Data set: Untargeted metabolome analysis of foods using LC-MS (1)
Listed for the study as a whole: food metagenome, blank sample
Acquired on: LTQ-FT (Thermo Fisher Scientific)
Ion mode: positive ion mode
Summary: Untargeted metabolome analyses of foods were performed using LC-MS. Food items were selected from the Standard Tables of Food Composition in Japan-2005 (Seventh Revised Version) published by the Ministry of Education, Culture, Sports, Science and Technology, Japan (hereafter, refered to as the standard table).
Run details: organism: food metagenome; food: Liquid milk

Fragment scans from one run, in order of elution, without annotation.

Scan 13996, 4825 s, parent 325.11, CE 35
- 268.1572 [999]
- 269.2101 [728]
- 288.8734 [281]
- 307.2522 [222]
- 167.0040 [43]
- 270.9929 [37]
- 259.0650 [34]
- 212.0198 [32]
- 261.0217 [31]
- 255.2148 [31]

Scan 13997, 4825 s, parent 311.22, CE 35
- 293.2675 [999]
- 275.2628 [231]
- 253.1222 [170]
- 269.9049 [69]
- 211.0195 [63]
- 225.0861 [53]
- 165.0018 [52]
- 248.8205 [47]
- 267.2006 [47]
- 238.9786 [39]
- 283.1483 [38]
- 195.1499 [38]
- 245.2434 [37]
- 257.1741 [37]
- 197.0424 [34]
- 177.1202 [33]

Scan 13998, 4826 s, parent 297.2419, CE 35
- 279.1962 [999]
- 237.1223 [72]
- 239.2528 [72]
- 197.1334 [57]
- 261.1339 [42]

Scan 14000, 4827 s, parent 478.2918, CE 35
- 461.1397 [999]
- 337.7523 [151]

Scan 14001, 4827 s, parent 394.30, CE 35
- 341.3001 [999]
- 376.2250 [556]
- 324.1066 [338]
- 294.8895 [192]
- 352.2144 [190]
- 236.9811 [129]
- 349.4287 [124]
- 327.2050 [115]
- 359.2930 [115]

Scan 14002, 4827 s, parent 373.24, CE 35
- 355.3218 [999]
- 279.3375 [614]
- 337.2352 [455]
- 173.1579 [270]
- 197.1073 [206]
- 281.3020 [198]
- 237.1120 [180]
- 285.0681 [160]
- 345.0011 [145]
- 258.8730 [127]
- 186.8605 [108]
- 243.0328 [102]
- 188.8935 [99]
- 331.7831 [98]
- 130.8914 [91]
- 130.1035 [82]
- 221.2393 [80]
- 313.2689 [80]
- 303.0914 [54]
- 171.1000 [46]
- 356.6718 [46]
- 354.2050 [46]

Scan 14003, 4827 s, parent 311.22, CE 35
- 293.1912 [999]
- 275.2718 [113]
- 253.1695 [74]

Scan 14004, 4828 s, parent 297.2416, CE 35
- 279.1601 [999]
- 239.2665 [108]
- 255.2166 [50]
- 261.1383 [46]
- 197.0396 [45]
- 237.2517 [45]
- 251.1055 [37]
- 287.8117 [30]

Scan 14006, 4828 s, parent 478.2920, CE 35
- 461.2986 [999]
- 338.3636 [571]
- 460.4015 [340]
- 337.3226 [220]
- 264.1645 [55]

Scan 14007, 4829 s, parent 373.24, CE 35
- 355.2917 [999]
- 279.3283 [421]
- 283.1449 [258]
- 281.2893 [184]
- 173.1241 [170]
- 349.7252 [133]
- 329.7432 [114]
- 265.3255 [109]
- 211.1492 [89]
- 356.2661 [83]
- 284.2596 [76]
- 345.3427 [64]
- 245.1979 [62]
- 224.9766 [57]
- 267.0273 [56]
- 337.3695 [53]
- 201.2191 [50]
- 223.1426 [46]
- 276.8468 [44]
- 354.0593 [38]
- 301.1572 [38]
- 314.8568 [38]
- 179.0596 [37]
- 219.0625 [36]
- 319.1395 [35]

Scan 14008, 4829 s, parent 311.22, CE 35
- 293.2390 [999]
- 275.2589 [102]
- 253.0287 [50]
- 269.8293 [36]
- 211.0722 [32]

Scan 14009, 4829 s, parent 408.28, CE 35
- 390.2867 [999]
- 209.2247 [579]
- 245.8067 [374]
- 280.0293 [263]
- 317.7413 [178]
- 359.4374 [110]
- 257.3177 [96]
- 353.1717 [90]
- 142.8632 [86]
- 297.3285 [73]
- 157.0652 [50]
- 341.3259 [50]

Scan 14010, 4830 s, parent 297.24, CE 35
- 279.0443 [999]
- 161.0629 [91]
- 177.0381 [89]
- 239.0341 [87]
- 209.0266 [52]
- 117.0376 [49]
- 185.1219 [46]
- 135.0626 [42]
- 220.8692 [35]

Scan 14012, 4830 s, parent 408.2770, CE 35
- 390.4452 [999]
- 233.2894 [637]
- 185.0041 [539]
- 152.9954 [537]
- 199.2290 [434]
- 391.1812 [420]
- 265.0667 [303]
- 158.9096 [190]
- 348.0424 [164]
- 377.9566 [151]
- 355.2886 [145]
- 197.0254 [122]
- 239.2848 [110]
- 358.9814 [104]
- 162.7970 [93]

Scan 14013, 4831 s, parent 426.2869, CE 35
- 408.4328 [999]
- 407.7878 [812]
- 390.1974 [283]
- 377.1060 [241]
- 339.0630 [221]
- 333.3336 [186]
- 224.9846 [171]
- 409.4461 [144]
- 395.9822 [122]
- 357.1798 [103]
- 197.9681 [92]
- 269.2679 [91]
- 326.3297 [78]
- 382.4357 [69]
- 381.1667 [67]
- 398.3306 [64]
- 336.1960 [54]
- 385.0235 [43]
- 363.2104 [33]

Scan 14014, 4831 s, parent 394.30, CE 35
- 385.4112 [999]
- 254.2329 [632]
- 343.7346 [589]
- 246.1011 [528]
- 272.2584 [402]
- 363.8618 [331]
- 218.9764 [325]
- 143.0105 [132]
- 145.9651 [131]
- 179.1526 [119]

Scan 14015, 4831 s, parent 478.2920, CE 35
- 462.2627 [999]
- 339.2112 [159]
- 463.1364 [123]
- 337.1510 [89]
- 461.1518 [87]
- 433.8775 [37]
- 338.2676 [31]

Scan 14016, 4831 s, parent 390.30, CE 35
- 341.2134 [999]
- 359.1128 [145]
- 355.2732 [77]

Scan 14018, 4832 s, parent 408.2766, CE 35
- 390.3026 [999]
- 372.9923 [588]
- 341.2946 [582]
- 285.1495 [417]
- 181.0182 [323]
- 355.2895 [291]
- 257.2840 [197]
- 173.2243 [165]
- 213.2429 [150]
- 367.4017 [147]
- 398.6642 [145]
- 120.9317 [119]
- 194.0083 [115]
- 376.2621 [112]
- 211.2673 [101]
- 337.4104 [86]
- 344.3090 [83]
- 161.0066 [75]
- 155.8321 [72]
- 333.9480 [70]
- 126.9641 [64]
- 234.1165 [55]
- 287.1787 [50]
- 167.1051 [48]
- 137.0666 [48]
- 169.1331 [48]
- 204.9950 [43]
- 365.3173 [39]
- 313.0209 [36]
- 359.0175 [36]
- 292.1742 [34]
- 273.0810 [33]
- 316.8577 [33]
- 236.1166 [33]
- 377.3936 [31]
- 209.0815 [30]

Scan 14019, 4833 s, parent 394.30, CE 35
- 376.0802 [999]
- 377.2176 [414]
- 315.1433 [347]
- 243.2155 [270]
- 359.1945 [215]
- 309.9274 [212]
- 323.2385 [172]
- 341.0157 [155]
- 270.9681 [143]
- 328.9791 [96]
- 203.9375 [74]
- 353.3165 [59]
- 350.6632 [44]
- 232.1617 [30]

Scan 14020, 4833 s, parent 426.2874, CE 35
- 407.9199 [999]
- 160.9845 [334]
- 367.2470 [269]
- 403.3538 [212]
- 362.0227 [196]
- 227.0104 [181]
- 416.7990 [161]
- 333.2285 [156]
- 287.9077 [145]
- 310.9937 [133]
- 339.3130 [125]
- 390.4364 [123]
- 357.6985 [116]
- 409.4058 [105]
- 223.2038 [100]
- 363.1930 [98]
- 273.1186 [98]
- 366.2932 [81]
- 301.3660 [80]
- 337.7881 [79]
- 385.0222 [69]
- 365.1557 [52]

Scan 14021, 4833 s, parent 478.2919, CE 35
- 462.2427 [999]
- 461.3755 [365]
- 337.2082 [191]
- 463.2523 [108]
- 443.7546 [65]
- 318.0560 [49]
- 298.9742 [44]
- 419.4095 [36]
- 452.5045 [31]

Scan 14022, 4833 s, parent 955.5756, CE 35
- 478.4474 [999]
- 884.4305 [356]
- 345.8768 [227]
- 823.2700 [227]
- 326.3315 [201]
- 693.3417 [160]
- 575.1059 [149]
- 562.2386 [146]
- 824.7243 [118]
- 494.2091 [100]
- 328.0421 [83]
- 896.4329 [82]

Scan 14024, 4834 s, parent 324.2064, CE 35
- 268.1242 [999]
- 212.0408 [34]

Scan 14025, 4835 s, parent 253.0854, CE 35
- 235.2200 [999]
- 151.0421 [961]
- 225.1274 [410]
- 217.2336 [299]
- 197.1545 [215]
- 195.1325 [139]
- 211.1446 [115]
- 238.0058 [115]
- 209.2136 [108]
- 126.9524 [93]
- 177.1284 [88]
- 193.0181 [88]
- 191.0683 [87]
- 132.9239 [87]
- 226.0136 [81]
- 174.9433 [79]
- 163.2141 [78]
- 155.0565 [77]
- 179.0537 [71]
- 119.0177 [70]
- 185.1543 [64]
- 103.0864 [59]
- 168.9482 [54]
- 143.8208 [36]
- 183.0498 [34]
- 207.0617 [32]
- 205.0901 [31]
- 223.2211 [31]

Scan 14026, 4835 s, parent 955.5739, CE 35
- 460.2952 [999]
- 478.2264 [945]
- 576.2028 [427]
- 348.9035 [198]

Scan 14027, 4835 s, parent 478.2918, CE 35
- 462.2338 [999]
- 339.3922 [269]
- 463.1514 [89]
- 434.3594 [48]
- 337.1786 [45]
- 183.9599 [42]
- 438.4678 [42]
- 413.4852 [36]
- 419.2622 [31]

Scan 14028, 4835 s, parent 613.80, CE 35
- 582.2067 [999]
- 604.3661 [722]
- 596.2647 [586]
- 558.4158 [244]
- 581.0391 [170]

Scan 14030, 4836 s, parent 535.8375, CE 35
- 521.1895 [999]
- 489.7252 [841]
- 477.3251 [751]
- 475.3178 [552]
- 518.2386 [482]
- 315.1568 [468]
- 219.7438 [407]
- 259.1241 [328]
- 517.1484 [314]
- 474.1885 [311]

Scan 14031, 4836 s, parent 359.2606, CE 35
- 341.3217 [999]
- 251.3153 [178]
- 265.2721 [128]

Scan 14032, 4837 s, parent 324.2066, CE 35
- 268.1582 [999]

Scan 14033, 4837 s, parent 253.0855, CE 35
- 151.0827 [999]
- 235.2164 [586]
- 217.1760 [317]
- 253.0879 [237]
- 197.1023 [210]
- 225.2753 [131]
- 133.1482 [86]
- 237.9100 [84]
- 167.1338 [64]
- 83.0745 [60]
- 170.1496 [54]
- 180.8981 [48]
- 236.2499 [48]
- 152.0751 [46]
- 135.9189 [41]
- 193.1538 [38]
- 136.9559 [38]
- 174.9334 [35]
- 207.1713 [34]
- 129.1192 [32]
- 185.1411 [32]

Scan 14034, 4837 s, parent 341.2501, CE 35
- 325.2405 [999]
- 307.2253 [62]

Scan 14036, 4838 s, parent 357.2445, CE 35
- 341.2840 [999]
- 251.2478 [110]
- 265.2822 [96]
- 340.6612 [65]
- 323.3417 [33]

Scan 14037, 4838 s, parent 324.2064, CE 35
- 268.1604 [999]
- 212.0999 [49]

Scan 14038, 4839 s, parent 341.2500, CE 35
- 325.2544 [999]
- 307.3365 [63]

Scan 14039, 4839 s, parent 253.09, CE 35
- 235.2686 [999]
- 151.0759 [755]
- 224.7811 [472]
- 217.0216 [468]
- 189.0825 [295]
- 191.1953 [236]
- 183.1051 [219]
- 155.0681 [202]
- 197.1730 [165]
- 209.2561 [158]
- 133.0410 [117]
- 161.1248 [110]
- 175.1469 [98]
- 193.0811 [87]
- 206.9930 [74]
- 126.8882 [70]
- 123.0148 [69]
- 185.0985 [67]
- 238.2853 [66]
- 152.0025 [64]
- 121.0800 [64]
- 107.0085 [63]
- 199.1030 [62]
- 195.1643 [59]
- 112.8906 [57]
- 129.0672 [51]
- 236.1573 [35]
- 76.9855 [31]

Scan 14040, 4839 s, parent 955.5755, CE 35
- 478.3931 [999]
- 928.0500 [194]
- 567.9504 [186]
- 937.2388 [140]
- 337.0308 [137]
- 741.2962 [119]
- 601.0750 [119]
- 460.6593 [104]
- 375.0500 [69]
- 815.1552 [66]
- 701.9873 [59]
- 428.1777 [47]
- 500.2339 [31]

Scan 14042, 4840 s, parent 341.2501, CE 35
- 325.3050 [999]
- 307.3083 [96]

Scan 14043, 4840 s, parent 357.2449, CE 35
- 341.2431 [999]
- 251.2937 [187]
- 265.0982 [125]
- 323.2791 [49]
- 291.9156 [45]
- 162.9880 [44]
- 247.2235 [34]
- 134.9670 [34]
